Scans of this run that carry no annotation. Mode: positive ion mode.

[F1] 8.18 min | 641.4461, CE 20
524.3732=100
641.4510=52

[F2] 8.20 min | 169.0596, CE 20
99.0556=100

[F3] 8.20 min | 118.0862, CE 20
118.0863=100

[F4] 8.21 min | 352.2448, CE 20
118.0861=100
235.1641=38
236.1669=5
187.0711=4
119.0904=4
84.0434=3

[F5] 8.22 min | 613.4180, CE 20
496.3429=100
613.4185=53
497.3441=42

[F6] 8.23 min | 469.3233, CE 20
235.1653=100
313.2711=61
393.2394=48

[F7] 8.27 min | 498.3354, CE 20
496.3402=100
184.0726=64
104.1072=51
478.3291=5
185.0755=4
86.0965=4
105.1110=4

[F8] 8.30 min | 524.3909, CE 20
184.0725=100
104.1071=93
522.3564=35
506.3615=8
86.0962=7
185.0762=7
105.1112=7
341.3056=4
504.3449=3

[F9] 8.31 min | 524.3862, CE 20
184.0730=100
104.1073=91
522.3565=34
506.3589=8
185.0759=8
105.1107=6
86.0961=4

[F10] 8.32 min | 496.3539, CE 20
184.0729=100
104.1072=96
478.3288=12
185.0767=9
86.0963=6
105.1105=5
313.2728=4
258.1095=2
479.3316=2

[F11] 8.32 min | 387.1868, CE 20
130.0860=100

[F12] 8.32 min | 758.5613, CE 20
758.5660=100
184.0730=75

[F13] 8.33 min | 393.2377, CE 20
155.0107=100

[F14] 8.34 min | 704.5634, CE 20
184.0724=100

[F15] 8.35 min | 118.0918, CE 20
72.0810=100

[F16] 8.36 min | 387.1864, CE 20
130.0863=100

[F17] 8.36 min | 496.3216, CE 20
184.0728=100
104.1072=95
478.3272=8
185.0770=7
105.1101=5
86.0961=5
313.2739=4
479.3322=3
258.1102=3

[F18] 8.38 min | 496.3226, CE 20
184.0727=100
104.1070=89
478.3309=9
185.0762=6
105.1108=5
86.0968=5
313.2742=3
479.3339=3

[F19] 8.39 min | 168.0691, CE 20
120.0798=100

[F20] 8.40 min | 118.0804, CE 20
72.0808=100

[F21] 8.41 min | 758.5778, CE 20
758.5696=100
184.0731=94

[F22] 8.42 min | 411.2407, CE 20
313.2747=100
155.0105=86

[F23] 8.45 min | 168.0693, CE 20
168.0678=100
120.0808=66

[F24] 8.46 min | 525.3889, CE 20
184.0728=100
104.1071=84
506.3616=11
523.3627=8
105.1108=7
86.0965=6
258.1084=5
185.0754=5
522.3595=4
507.3606=4

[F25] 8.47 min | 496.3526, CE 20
184.0730=100
104.1073=91
478.3283=9
185.0770=7
86.0965=6
105.1112=5
479.3307=3
313.2745=2
258.1128=2

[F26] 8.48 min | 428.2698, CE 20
313.2726=100
393.2396=91
155.0105=53
314.2772=28
394.2451=25
239.2354=16
98.9843=15
95.0861=12
173.0204=11
109.1011=6

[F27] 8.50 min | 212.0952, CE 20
212.0948=100

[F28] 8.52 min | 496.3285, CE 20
184.0725=100
104.1070=93
478.3283=10
185.0756=6
86.0960=5
105.1107=4
313.2707=4
479.3318=3
124.9997=2
258.1089=2

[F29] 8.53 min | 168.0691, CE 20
120.0812=100
168.0680=99

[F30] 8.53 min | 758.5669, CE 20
184.0722=100
758.5688=87

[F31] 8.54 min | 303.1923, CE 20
70.0648=100
303.1906=98

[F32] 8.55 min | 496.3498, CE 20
184.0729=100
104.1071=96
185.0769=8
478.3271=7
105.1112=6
86.0961=5
258.1099=3
313.2738=3
479.3309=3

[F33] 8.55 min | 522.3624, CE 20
104.1071=100
184.0729=97
522.3548=34
506.3594=9
185.0769=7
520.3409=6
105.1126=6
86.0969=4

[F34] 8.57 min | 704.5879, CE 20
184.0729=100
704.5785=27
702.5666=7

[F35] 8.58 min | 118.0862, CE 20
118.0863=100

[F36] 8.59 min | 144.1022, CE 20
144.1028=100

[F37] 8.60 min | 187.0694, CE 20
84.0441=100

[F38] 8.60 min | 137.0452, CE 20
94.0643=100
92.0496=50

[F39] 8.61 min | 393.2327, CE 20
155.0084=100

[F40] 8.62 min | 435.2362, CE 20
337.2755=100

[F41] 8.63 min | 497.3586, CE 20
184.0726=100
104.1071=91
478.3308=8
86.0963=8
105.1103=6
185.0776=4
258.1100=3
479.3332=3

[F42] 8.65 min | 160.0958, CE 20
160.0969=100
88.0758=41
114.1281=33

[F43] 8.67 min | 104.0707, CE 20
104.0718=100

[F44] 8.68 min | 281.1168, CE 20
120.0809=100
166.0860=36

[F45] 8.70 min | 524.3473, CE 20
184.0725=100
104.1072=93
522.3543=29
506.3619=10
105.1104=6
185.0760=6
86.0963=5

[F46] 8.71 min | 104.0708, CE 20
104.0716=100

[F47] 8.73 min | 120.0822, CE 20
118.0862=100
120.0808=55
103.0539=36

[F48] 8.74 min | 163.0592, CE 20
120.0809=100
103.0543=29
93.0695=5
79.0544=4
104.0710=4
91.0545=3

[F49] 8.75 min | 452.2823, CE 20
337.2740=100
155.0099=73
339.2882=70
419.2566=59
417.2390=51
263.2361=41
98.9842=39
338.2757=28
173.0211=22
418.2436=14

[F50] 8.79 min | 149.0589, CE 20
103.0546=100

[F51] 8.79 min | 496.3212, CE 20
184.0728=100
104.1072=85
478.3286=11
105.1108=6
185.0767=5
313.2741=5
86.0959=4
479.3334=3
166.0854=2

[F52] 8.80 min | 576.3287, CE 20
166.0858=100
120.0806=21
167.0901=12

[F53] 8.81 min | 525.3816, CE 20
184.0726=100
104.1074=96
525.3747=70
523.3563=13
506.3640=10
105.1108=7
185.0762=7
258.1104=5
86.0961=5
166.0842=4

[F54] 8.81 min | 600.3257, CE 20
166.0858=100
120.0803=21
167.0887=9

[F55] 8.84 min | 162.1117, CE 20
120.0808=100
103.0546=33
162.1119=22
93.0696=4
91.0537=4
79.0541=3
107.0494=3

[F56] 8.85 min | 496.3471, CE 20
496.3402=100
104.1072=51
184.0728=51
478.3307=6
185.0764=3
105.1115=3
86.0961=3
166.0855=2
258.1078=1
313.2730=1

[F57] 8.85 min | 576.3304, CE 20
166.0856=100
120.0810=19
167.0882=10
576.3293=5

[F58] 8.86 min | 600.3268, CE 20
166.0858=100
120.0805=15
167.0901=9
600.3340=6

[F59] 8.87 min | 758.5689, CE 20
758.5708=100
184.0730=86

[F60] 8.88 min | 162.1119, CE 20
120.0806=100
162.1120=35
103.0542=29
93.0697=4
79.0544=3
107.0491=3
102.0914=3
91.0539=3
131.0484=3

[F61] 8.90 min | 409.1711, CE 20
166.0863=100
120.0807=57
244.0927=15
227.0648=14

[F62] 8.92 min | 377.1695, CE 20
212.0945=100
213.0966=8
214.0910=5
166.0855=3
120.0805=3

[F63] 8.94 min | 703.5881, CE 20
184.0729=100
701.5623=6
185.0773=5

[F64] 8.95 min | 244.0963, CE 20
84.0445=100

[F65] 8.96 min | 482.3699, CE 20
104.1076=100
480.3461=36
116.0708=35
166.0856=23
184.0730=14

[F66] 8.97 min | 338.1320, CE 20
116.0707=100
120.0813=47
166.0859=43

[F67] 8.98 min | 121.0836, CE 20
103.0543=100
105.0450=36
91.0542=32
77.0384=21
95.0490=14
93.0697=14
121.0844=13
104.0578=9
102.0461=3
118.0650=3

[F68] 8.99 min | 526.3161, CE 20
524.3712=100
116.0708=84
104.1072=45
184.0727=45
117.0732=6
506.3638=5
185.0761=5
70.0647=3
105.1108=3
86.0968=2

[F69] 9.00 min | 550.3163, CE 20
116.0706=100
117.0748=7
548.2808=5
70.0657=3

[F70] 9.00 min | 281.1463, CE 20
116.0706=100
70.0650=19
117.0743=6

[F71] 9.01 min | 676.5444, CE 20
184.0723=100

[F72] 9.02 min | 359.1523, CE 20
116.0706=100
70.0661=8
117.0746=7

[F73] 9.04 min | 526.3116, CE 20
116.0705=100
524.3718=85
104.1071=38
184.0730=37
117.0738=7
506.3622=4
105.1126=3
86.0965=2
185.0772=2
70.0650=2

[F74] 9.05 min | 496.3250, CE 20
184.0723=100
104.1070=93
478.3301=9
185.0761=7
105.1102=7
116.0707=5
86.0958=5
258.1095=3
479.3328=3
313.2699=3

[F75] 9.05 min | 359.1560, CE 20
116.0708=100
70.0647=8

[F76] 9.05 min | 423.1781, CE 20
212.0937=100
423.1823=47
85.0290=36
116.0705=36

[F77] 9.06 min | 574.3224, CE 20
116.0710=100
166.0861=32

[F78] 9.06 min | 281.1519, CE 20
116.0708=100
70.0652=19
117.0741=7

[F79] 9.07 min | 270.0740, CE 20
116.0704=100
70.0649=15
212.0944=8

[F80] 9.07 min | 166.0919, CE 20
120.0807=100
103.0542=24
121.0842=9
93.0698=4
107.0494=3
79.0540=3
131.0490=2
91.0541=2

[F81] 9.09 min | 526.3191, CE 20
116.0706=100
524.3716=90
184.0731=44
104.1071=40
506.3625=5
117.0742=5
105.1109=3
185.0778=3
86.0961=3
70.0641=2

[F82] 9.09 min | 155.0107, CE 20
70.0651=100
116.0703=92
98.9841=41
69.0445=38
88.0387=36

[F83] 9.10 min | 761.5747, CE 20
184.0730=100
759.5690=66
758.5733=47
116.0697=18
212.0942=12
327.1571=12

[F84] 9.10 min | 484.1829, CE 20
116.0706=100
482.3617=72
104.1071=58

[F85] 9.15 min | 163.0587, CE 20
120.0807=100
103.0543=29
93.0699=4
79.0542=3
91.0541=3
107.0496=3
131.0491=3

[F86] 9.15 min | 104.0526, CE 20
103.0531=100

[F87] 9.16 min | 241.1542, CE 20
241.1545=100

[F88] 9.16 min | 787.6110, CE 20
184.0730=100
787.6030=54
785.5894=31
784.5804=17

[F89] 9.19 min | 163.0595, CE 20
120.0809=100
103.0545=30
93.0699=4
79.0543=4
107.0489=3
91.0541=3
131.0490=2

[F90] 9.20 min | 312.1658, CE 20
132.1017=100
86.0964=48
133.1053=6
150.0575=3
87.0997=3
130.0860=3

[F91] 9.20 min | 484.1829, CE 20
116.0707=100
482.3604=22
104.1074=19
117.0739=7
484.1848=2
184.0737=2

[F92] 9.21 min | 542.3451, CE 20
132.1018=100
86.0967=15
542.3457=9
393.2394=8
133.1057=8
130.0867=5

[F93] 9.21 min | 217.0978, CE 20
144.0800=100
72.0807=16

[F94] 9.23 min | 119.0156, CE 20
103.0544=100
71.0686=49
105.0452=35
91.0541=25
70.0649=21
93.0694=16
77.0053=15
77.0385=15
117.0751=10
104.0584=9

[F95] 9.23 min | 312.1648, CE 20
132.1018=100
86.0964=57
133.1052=7
130.0860=7
87.0997=3

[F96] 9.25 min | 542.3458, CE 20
132.1017=100
86.0967=15
130.0867=9
542.3472=9
393.2392=6
133.1057=6
313.2726=5
150.0558=4

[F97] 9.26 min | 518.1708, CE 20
150.0581=100
148.0963=17
104.0535=9
133.0320=9
151.0615=7
518.1711=6
152.0534=4
104.1070=4
184.0726=4
130.0858=3

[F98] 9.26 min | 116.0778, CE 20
70.0650=100
71.0687=5

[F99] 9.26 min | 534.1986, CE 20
166.0861=100
167.0906=17
120.0812=15
534.1996=14

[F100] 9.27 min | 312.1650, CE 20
132.1017=100
86.0963=45
130.0860=8
133.1052=8
87.0997=2

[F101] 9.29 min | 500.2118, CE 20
132.1017=100
130.0860=55
86.0961=17
498.3473=12
497.3444=11
500.2126=9
104.1071=9
184.0724=9
133.1046=7
131.0885=5

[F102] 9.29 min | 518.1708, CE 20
150.0580=100
104.0531=9
148.0967=9
133.0316=7
151.0607=6
184.0717=5
104.1080=5
518.1708=4
152.0538=3
132.1016=3

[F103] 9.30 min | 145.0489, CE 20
74.0238=100

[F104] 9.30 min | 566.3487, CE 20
132.1015=100
130.0867=13
86.0961=13
566.3466=6
133.1053=5

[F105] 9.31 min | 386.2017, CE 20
132.1017=100
86.0960=26
192.0650=15

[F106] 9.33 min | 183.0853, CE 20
69.0330=100

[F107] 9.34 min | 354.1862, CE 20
223.0923=100
130.0859=75
132.1018=63
144.0655=30
86.0959=29
103.0502=29
225.0889=22
85.0287=16
162.0760=13
97.0278=12

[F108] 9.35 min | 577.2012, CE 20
209.0911=100
192.0657=34

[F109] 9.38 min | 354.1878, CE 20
223.0919=100
132.1017=58
130.0864=49
144.0658=34
86.0963=22
103.0502=20
85.0286=17
97.0283=11
162.0756=8
225.0906=8

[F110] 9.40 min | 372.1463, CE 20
150.0576=100
223.0932=60
132.1019=60
85.0284=47
370.2956=36
86.0959=30
148.0979=28

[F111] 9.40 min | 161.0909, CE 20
84.0442=100
72.0809=63

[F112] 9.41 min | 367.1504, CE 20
188.0689=100
367.1511=86
85.0280=77
205.0980=36
132.0816=34
148.0980=33
132.1026=32

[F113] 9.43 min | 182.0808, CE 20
136.0756=100
91.0541=69
123.0440=48
119.0491=41
95.0491=28
165.0547=21
147.0436=13
137.0791=7
107.0492=6
92.0575=5

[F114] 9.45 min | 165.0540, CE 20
120.0807=100
123.0442=33
103.0546=32
95.0490=28
119.0488=13
91.0540=12
121.0849=9
124.0499=9
149.0438=7
105.0453=6

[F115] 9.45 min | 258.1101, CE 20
104.1073=100
124.9997=28
258.1092=26
86.0963=20
184.0727=13
105.1107=5
98.9842=4
166.0616=2

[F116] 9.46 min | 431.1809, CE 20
118.0855=100
209.0912=62
72.0801=35

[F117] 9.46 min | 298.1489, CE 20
118.0862=100
72.0806=55
119.0898=5
182.0806=2
73.0841=2
116.0708=2

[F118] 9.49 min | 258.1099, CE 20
104.1073=100
124.9996=28
258.1094=27
86.0965=19
184.0727=12
105.1111=7
166.0626=3
98.9842=3

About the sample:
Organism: Homo sapiens
Acquired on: Bruker Impact II QqTOF
Preparation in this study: Serum extracted with methanol and methyl tert-butyl ether, polar phase reconstituted in acetonitrile/water; HILIC (SeQuant ZIC-pHILIC) LC-MS/MS on Bruker Impact II QqTOF, data-dependent acquisition, positive mode.
This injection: clinical group: compensated NAFLD-related cirrhosis; material: serum; method: HILIC; SeQuant ZIC-pHILIC Column; Bruker Impact II QqTOF; chromatography: HILIC; SeQuant ZIC-pHILIC Column
Dataset: Cirrhosis-related metabolomics study
Repository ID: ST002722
